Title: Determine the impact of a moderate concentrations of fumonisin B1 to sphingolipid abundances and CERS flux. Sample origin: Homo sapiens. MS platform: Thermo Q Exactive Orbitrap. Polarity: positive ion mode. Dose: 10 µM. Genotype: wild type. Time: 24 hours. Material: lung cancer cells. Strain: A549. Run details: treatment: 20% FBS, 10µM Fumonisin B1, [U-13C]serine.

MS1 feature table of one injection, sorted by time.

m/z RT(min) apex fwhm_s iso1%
642.793 1.57 3.6e5 17 -
320.884 1.57 3.4e5 19 -
296.839 1.57 3.2e5 16 -
327.961 1.57 1.6e5 23 -
356.795 1.57 1.4e5 15 -
606.881 1.58 5.1e5 20 -
446.869 1.58 3.7e5 19 -
516.808 1.58 2.4e5 18 -
724.796 1.58 2.3e5 18 -
452.904 1.58 2.1e5 20 -
520.802 1.58 1.7e5 16 -
467.923 1.58 1.6e5 21 -
343.955 1.58 1.5e5 27 -
526.875 1.59 7.2e5 21 -
658.766 1.59 2.1e5 16 -
726.793 1.59 1.9e5 15 -
468.916 1.60 1.1e6 22 -
484.891 1.60 4.4e5 19 -
666.837 1.60 3.6e5 19 -
299.009 1.61 6.1e5 25 -
245.958 1.61 5.3e5 24 -
608.878 1.61 4.8e5 20 -
600.808 1.61 2.6e5 19 -
624.852 1.61 2.6e5 16 -
246.095 1.61 2.1e5 28 -
470.914 1.61 1.9e5 19 -
388.910 1.61 1.8e5 18 -
425.958 1.61 1.7e5 18 -
534.907 1.61 1.5e5 22 -
252.858 1.61 1.4e5 19 -
660.764 1.61 1.4e5 16 -
266.011 1.61 1.3e5 32 -
262.925 1.62 1.6e6 22 -
462.843 1.62 1.8e5 18 -
746.844 1.62 1.7e5 20 -
668.834 1.62 1.6e5 20 -
241.178 1.62 1.5e5 23 -
544.846 1.62 1.3e5 20 -
478.945 1.62 1.2e5 18 -
630.926 1.63 6.8e5 17 18
